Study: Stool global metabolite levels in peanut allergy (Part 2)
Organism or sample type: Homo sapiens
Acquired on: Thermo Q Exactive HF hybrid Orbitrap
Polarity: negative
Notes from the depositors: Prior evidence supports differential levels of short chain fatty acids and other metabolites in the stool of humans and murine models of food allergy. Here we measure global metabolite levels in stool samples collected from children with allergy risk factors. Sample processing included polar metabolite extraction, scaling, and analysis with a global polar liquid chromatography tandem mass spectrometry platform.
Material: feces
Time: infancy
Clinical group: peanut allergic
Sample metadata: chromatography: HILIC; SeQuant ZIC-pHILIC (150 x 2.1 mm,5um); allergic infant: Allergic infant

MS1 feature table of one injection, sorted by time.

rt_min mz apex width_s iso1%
3.42 227.5809 1.0e5 9 -
3.42 237.1133 9.6e4 13 -
3.42 515.1923 9.3e4 12 -
3.42 138.0552 9.2e4 21 -
3.42 279.0334 9.1e4 15 -
3.42 369.2280 9.0e4 27 -
3.42 257.0495 8.4e4 7 -
3.42 114.9354 8.4e4 27 -
3.42 271.1661 7.9e4 10 -
3.42 397.2593 7.7e4 10 -
3.42 351.1812 7.5e4 14 -
3.45 256.0515 3.0e5 9 -
3.45 200.0679 2.8e5 9 -
3.45 278.1400 2.0e5 7 -
3.45 437.2905 1.9e5 13 -
3.45 313.1383 1.7e5 14 -
3.45 479.3013 1.6e5 16 -
3.45 232.1190 1.5e5 7 -
3.45 443.2109 1.5e5 11 -
3.45 222.1092 1.2e5 8 -
3.45 355.1761 1.2e5 17 -
3.45 485.0961 1.1e5 9 -
3.45 229.1442 9.1e4 9 -
3.48 292.1323 2.6e5 16 -
3.48 263.1398 2.5e5 12 -
3.48 301.1375 2.3e5 15 -
3.48 227.1650 1.9e5 12 -
3.48 205.1076 1.8e5 10 -
3.48 449.2904 1.6e5 11 -
3.48 352.1545 1.0e5 20 -
3.48 79.9553 5.6e4 13 -
3.52 567.2995 3.0e5 17 -
3.52 96.9580 2.7e5 12 -
3.52 314.2087 2.5e5 10 -
3.52 439.2082 2.5e5 8 -
3.52 270.1199 2.5e5 12 -
3.52 208.1281 1.9e5 8 -
3.52 203.1283 1.9e5 12 -
3.52 301.1197 1.8e5 14 -
3.52 393.1550 1.8e5 8 -
3.52 213.0857 1.7e5 10 -
3.52 255.1602 9.5e4 44 -
3.52 86.3671 9.2e4 17 -
3.52 107.8835 9.1e4 23 -
3.52 371.2436 8.4e4 10 -
3.52 239.8043 7.6e4 12 -
3.52 88.0393 6.8e4 60 -
3.52 187.0970 6.6e4 20 -
3.52 184.4859 6.2e4 15 -
3.52 364.1879 6.1e4 14 -
3.52 77.8154 5.6e4 12 -
3.52 70.6993 5.0e4 12 -
3.52 185.0814 5.0e4 12 -
3.52 77.7926 4.9e4 15 -
3.55 291.1438 2.8e5 13 -
3.55 171.1019 2.8e5 10 -
3.55 151.0758 2.7e5 10 -
3.55 195.0659 2.6e5 8 -
3.55 272.1357 2.5e5 17 -
3.55 232.5951 2.5e5 11 -
3.55 234.2642 2.5e5 8 -
3.55 271.1280 2.4e5 10 -
3.55 451.2698 2.3e5 8 -
3.55 235.9752 2.2e5 10 -
3.55 335.1609 2.2e5 12 -
3.55 450.2969 2.1e5 8 -
3.55 255.0805 2.0e5 8 -
3.55 271.1554 2.0e5 12 -
3.55 243.1233 2.0e5 10 -
3.55 399.1853 1.7e5 6 -
3.55 112.7224 1.6e5 10 -
3.55 497.3116 1.0e5 15 -
3.55 615.3138 9.8e4 15 -
3.55 77.9457 8.7e4 17 -
3.55 198.1128 8.3e4 12 -
3.55 196.0936 8.2e4 17 -
3.55 163.0395 7.8e4 10 -
3.55 269.1391 7.6e4 25 -
3.55 324.1324 7.6e4 8 -
3.55 283.1282 5.8e4 19 -
3.55 215.0919 5.7e4 15 -
3.55 79.9544 5.7e4 15 -
3.58 225.1128 2.4e5 15 -
3.58 581.2795 2.4e5 10 -
3.58 196.4045 2.4e5 8 -
3.58 359.2078 2.2e5 12 -
3.58 607.3145 2.2e5 8 -
3.58 244.1123 1.9e5 10 -
3.58 451.3062 1.8e5 12 -
3.58 244.5064 1.7e5 6 -
3.58 255.0700 1.6e5 10 -
3.58 287.1861 1.6e5 10 -
3.58 413.1720 1.5e5 9 -
3.58 184.0973 1.3e5 8 -
3.58 96.2297 8.4e4 17 -
3.58 241.0722 7.7e4 14 -
3.58 393.2642 7.7e4 11 -
3.58 77.7817 7.5e4 17 -
3.58 299.1861 6.7e4 30 -
3.62 363.1080 2.9e5 15 -
3.62 209.0813 2.2e5 12 -
3.62 491.2630 1.7e5 12 -
3.62 361.1140 1.7e5 12 -
3.62 298.1329 1.6e5 17 -
3.62 305.1506 1.6e5 9 -
3.62 222.5927 1.5e5 10 -
3.62 485.2210 1.5e5 8 -
3.62 213.9636 1.2e5 9 -
3.62 387.2390 5.0e4 20 -
3.65 222.0910 3.0e5 16 -
3.65 300.3525 2.6e5 13 -
3.65 199.0971 2.2e5 9 -
3.65 130.0864 2.0e5 24 -
3.65 364.9971 1.6e5 18 -
3.65 293.1506 1.6e5 14 -
3.65 181.0499 1.5e5 15 -
3.65 329.1027 1.3e5 15 -
3.65 165.0924 1.2e5 19 -
3.65 377.1241 1.0e5 20 -
3.65 127.0584 8.7e4 12 -
3.68 100.9846 2.8e5 5 -
3.68 315.0509 2.3e5 19 -
3.68 311.6656 1.9e5 7 -
3.68 202.0287 1.4e5 13 -
3.68 144.0444 1.1e5 12 -
3.68 228.5028 1.1e5 12 -
3.68 392.1201 9.2e4 7 -
3.68 196.0429 8.4e4 8 -
3.71 137.0237 1.5e5 12 -
3.71 116.0707 8.8e4 19 -
3.71 482.2871 8.8e4 12 -
3.71 160.0762 7.9e4 8 -
3.71 93.0179 7.1e4 10 -
3.73 134.0058 1.2e5 18 -
3.73 96.9686 1.1e5 28 -
3.73 149.0602 1.0e5 7 -
3.73 123.9012 8.5e4 8 -
3.73 114.9353 8.4e4 10 -
3.73 214.1080 8.3e4 12 -
3.73 245.1390 7.3e4 7 -
3.73 624.3390 6.2e4 9 -
3.75 172.1098 2.1e5 18 -
3.75 114.9889 1.2e5 7 -
3.75 362.1452 1.1e5 33 -
3.75 429.2619 9.1e4 11 -
3.75 374.1098 6.5e4 5 -
3.75 107.8807 6.0e4 5 -
3.78 180.0604 2.3e5 43 -
3.78 487.2369 2.1e5 42 32
3.78 173.1007 1.5e5 18 -
3.78 144.0449 9.5e4 12 -
3.78 439.1609 5.7e4 17 -
3.79 327.0943 2.3e5 52 -
3.79 147.0445 1.8e5 12 -
3.79 137.0600 1.8e5 13 -
3.79 87.0076 6.9e4 14 -
3.79 85.0647 6.5e4 11 -
3.79 184.4872 6.1e4 18 -
3.79 85.0283 5.9e4 16 -
3.79 163.0395 5.8e4 6 -
3.79 107.8850 5.2e4 4 -
3.82 165.0164 1.8e5 16 -
3.82 134.0062 1.5e5 13 -
3.82 123.0443 1.1e5 14 -
3.82 220.1787 1.0e5 16 -
3.84 165.0170 1.5e5 23 -
3.84 128.1055 9.2e4 13 -
3.84 173.0812 9.0e4 16 -
3.84 179.0344 6.6e4 17 -
3.84 407.4310 5.9e4 20 -
3.84 216.0875 5.7e4 16 -
3.84 127.0931 5.6e4 22 -
3.84 341.0877 5.5e4 10 -
3.84 322.1484 5.5e4 13 -
3.87 353.0335 1.9e5 15 13
3.87 194.0481 5.6e4 4 -
3.87 114.0551 4.9e4 11 -
3.87 294.1343 4.7e4 24 -
3.89 171.1133 1.0e5 24 -
3.89 375.1084 6.3e4 28 -
3.89 86.0237 5.2e4 18 -
3.89 125.8987 4.1e4 13 -
3.91 165.9404 1.2e5 7 -
3.91 101.0235 9.3e4 20 -
3.91 115.0390 7.0e4 12 -
3.91 327.5961 6.9e4 39 -
3.91 90.9703 5.9e4 16 -
3.94 125.0602 2.9e5 11 -
3.94 131.0437 2.6e5 17 -
3.94 363.1095 1.5e5 16 -
3.94 262.0694 1.3e5 20 -
3.94 166.9776 9.0e4 7 -
3.94 137.0601 8.2e4 10 -
3.94 119.0492 6.9e4 29 -
3.94 128.0345 4.8e4 10 -
3.96 453.1191 1.7e5 24 -
3.96 151.0047 1.6e5 7 -
3.96 80.0106 9.7e4 21 -
3.96 111.0191 9.2e4 24 -
3.96 166.9566 9.0e4 9 -
3.96 191.0345 8.9e4 11 -
3.96 226.0554 8.4e4 6 -
3.96 303.1813 8.1e4 38 -
3.96 164.0204 7.4e4 13 -
3.96 201.0762 5.7e4 17 -
3.96 93.0002 5.7e4 17 -
3.96 424.1248 5.4e4 15 -
3.96 299.0407 5.3e4 16 -
3.96 229.1189 4.4e4 29 -
3.98 305.1032 1.6e5 24 -
3.98 199.0608 1.4e5 41 -
3.98 115.0756 1.4e5 13 -
3.98 241.0715 9.3e4 22 -
3.98 74.9896 8.2e4 13 -
3.98 113.0236 7.7e4 10 -
3.98 123.9014 7.2e4 23 -
3.98 194.0818 6.3e4 22 -
3.98 261.5636 6.0e4 40 -
3.98 122.9667 5.2e4 13 -
3.98 219.0330 4.6e4 11 -
4.01 321.1454 2.4e5 64 -
4.01 172.9909 2.2e5 13 -
4.01 453.3221 1.1e5 33 -
4.01 129.0549 8.2e4 16 -
4.01 92.0206 7.4e4 14 -
4.01 286.1774 5.9e4 30 -
4.01 393.0289 5.8e4 9 -
4.01 214.1083 5.6e4 7 -
4.01 180.5621 5.5e4 7 -
4.01 165.0181 4.9e4 16 -
4.01 124.0395 4.2e4 20 -
4.03 125.0600 3.0e5 35 -
4.03 359.1136 1.9e5 70 25
4.03 130.0866 1.8e5 39 -
4.03 194.0488 1.1e5 32 -
4.03 206.0049 1.1e5 16 -
4.03 166.0162 1.1e5 17 -
4.03 316.1878 6.7e4 48 -
4.03 217.1078 6.4e4 28 -
4.06 263.1037 1.5e5 59 -
4.06 115.0391 1.0e5 18 -
4.06 114.9354 8.9e4 16 -
4.06 262.5711 5.7e4 16 -
4.06 106.0400 5.6e4 11 -
4.06 171.1021 5.3e4 30 -
4.06 129.0911 4.8e4 13 -
4.08 148.0688 1.1e5 5 -
4.08 298.0719 9.4e4 29 -
4.08 129.0824 8.8e4 10 -
4.08 454.1226 6.4e4 19 -
4.08 91.0389 5.9e4 17 -
4.08 247.1184 5.8e4 17 -
4.08 92.0575 5.8e4 34 -
4.08 198.0801 5.5e4 16 -
4.08 157.0500 4.7e4 19 -
4.10 319.0821 1.9e5 19 -
4.10 329.1032 1.3e5 24 27
4.10 161.0446 1.2e5 6 -
4.10 225.0405 6.7e4 9 -
4.10 285.0550 5.8e4 37 -
4.10 80.9640 4.3e4 14 -
4.10 128.0534 4.1e4 10 -
4.13 215.1398 1.7e5 50 -
4.13 146.0242 1.4e5 11 -
4.13 189.0762 1.3e5 10 -
4.13 136.0476 1.2e5 14 -
4.13 110.0318 8.0e4 9 -
4.13 90.9705 5.0e4 24 -
4.13 236.1208 4.6e4 16 -
4.13 317.0672 4.5e4 9 -
4.13 108.0446 4.4e4 15 -
4.16 471.1661 1.3e5 44 35
4.16 339.1084 1.1e5 45 30
4.16 129.0186 1.1e5 24 -
4.16 166.9569 6.4e4 46 -
4.16 255.0507 5.5e4 39 -
4.16 167.0706 5.3e4 23 -
4.16 147.0330 4.9e4 20 -
4.16 98.0235 4.8e4 6 -
4.16 122.9667 4.6e4 15 -
4.18 229.0807 1.7e5 77 -
4.18 245.0818 1.6e5 21 -
4.18 167.0344 1.2e5 14 -
4.18 399.1081 1.1e5 26 -
4.18 197.0452 8.6e4 31 -
4.18 483.3329 6.7e4 28 -
4.18 209.0453 6.6e4 24 -
4.18 223.0609 4.8e4 31 -
4.18 417.1190 4.6e4 23 -
4.20 96.9688 9.5e4 49 -
4.20 123.9012 6.4e4 21 -
4.20 143.0706 4.8e4 11 -
4.22 150.0305 5.9e4 5 -
4.22 343.1988 4.1e4 6 -
4.24 289.0024 5.8e4 12 -
4.24 453.3225 4.5e4 22 -
4.24 272.0598 4.5e4 18 -
4.24 123.0444 4.4e4 11 -
4.24 152.0381 4.2e4 14 -
4.24 332.1617 4.1e4 8 -
4.26 113.0347 2.3e5 19 -
4.26 143.1070 1.9e5 93 -
4.26 221.0664 1.8e5 39 -
4.26 193.0535 8.6e4 34 -
4.26 154.9979 6.0e4 9 -
4.26 103.9979 4.4e4 31 -
4.29 261.0618 2.8e5 50 -
4.29 180.0153 1.4e5 28 -
4.29 146.0243 6.9e4 24 -
4.29 98.0238 5.2e4 17 -
4.29 144.0448 4.3e4 18 -
4.29 361.2234 4.1e4 18 -
4.31 295.0823 2.1e5 34 20
4.31 179.0526 1.0e5 43 -
4.31 115.0393 7.2e4 11 -
4.31 299.0767 4.5e4 21 -
4.33 285.1707 2.6e5 64 -
4.33 171.0658 7.3e4 42 -
4.33 92.0578 6.5e4 18 -
4.33 242.0669 5.8e4 32 -
4.33 223.4966 5.4e4 20 -
4.33 176.0713 5.2e4 33 -
4.33 234.0767 4.4e4 9 -
4.33 281.2486 4.1e4 18 -
4.36 116.0709 1.4e5 28 -
4.36 101.0236 6.7e4 17 -
4.38 127.1009 1.4e5 8 -
4.38 101.0778 1.1e5 17 -
4.38 133.0498 4.3e4 8 -
4.40 102.0632 2.7e5 34 4
4.40 96.9688 9.0e4 37 -
4.40 227.1397 7.9e4 95 -
4.40 202.1080 7.3e4 58 -
4.40 149.0596 6.6e4 30 -
4.40 167.0345 5.6e4 14 -
4.40 147.0973 4.6e4 24 -
4.40 88.0395 4.4e4 20 -
4.42 89.0597 1.9e5 15 9
4.42 161.0450 1.8e5 46 -
4.42 167.0014 1.5e5 24 -
4.42 223.9934 1.1e5 45 -
4.42 192.0498 7.1e4 44 -
4.42 141.0187 5.2e4 17 -
4.42 177.0189 5.0e4 21 -
4.42 91.0389 4.4e4 19 -
4.44 162.0847 9.2e4 36 -
4.44 150.0014 8.2e4 11 -
4.44 347.1135 6.8e4 31 -
4.44 192.9807 6.1e4 17 -
4.44 133.0501 5.5e4 15 -
4.44 94.0288 4.8e4 18 -
4.44 155.0344 4.7e4 35 -
4.44 207.0693 4.2e4 31 -
4.46 162.9024 1.5e5 9 -
4.46 129.0186 8.9e4 14 -
4.46 115.0756 8.7e4 10 -
4.46 115.0390 5.3e4 19 -
4.48 164.8995 9.4e4 9 -
4.48 174.9855 5.6e4 35 -
4.48 147.0334 4.8e4 28 -
4.48 327.5968 4.8e4 10 -
4.48 157.0137 4.4e4 13 -
4.50 114.9355 2.1e5 6 -
4.50 245.0929 2.0e5 43 16
4.50 387.1085 1.1e5 28 32
4.50 174.0484 4.9e4 31 -
4.50 91.0389 4.2e4 11 -
4.53 222.9951 3.0e5 44 -
4.53 236.0926 8.5e4 49 -
4.53 223.9938 7.2e4 16 31
4.53 381.2281 6.2e4 30 -
4.53 144.0659 6.2e4 5 -
4.53 129.0550 6.0e4 48 -
4.53 113.0348 5.3e4 19 -
4.53 127.0395 4.5e4 15 -
4.53 98.0237 4.1e4 16 -
4.55 101.0418 9.0e4 33 -
4.55 109.0287 7.6e4 14 -
4.55 103.9980 5.0e4 34 -
4.57 178.0505 1.6e5 40 -
4.57 148.0691 1.4e5 11 -
4.57 151.0229 1.0e5 32 -
4.57 137.0238 9.8e4 10 -
4.57 111.0192 7.7e4 30 -
4.57 248.0722 4.2e4 27 -
4.59 451.1035 1.0e5 44 35
4.59 129.0186 7.2e4 14 -
4.59 189.0301 5.7e4 25 -
4.59 148.9948 4.5e4 16 -
4.59 125.8994 4.3e4 10 -
4.61 189.0399 1.1e5 27 -
4.63 117.0773 2.2e5 15 -
4.63 194.8682 1.6e5 11 -
4.63 196.8663 1.1e5 12 -
4.63 214.8322 6.8e4 16 -
4.63 205.8667 5.6e4 9 -
4.63 203.8683 5.5e4 12 -
4.63 171.1386 5.5e4 23 -
4.63 144.0450 4.4e4 20 -
4.63 241.0352 4.4e4 28 -
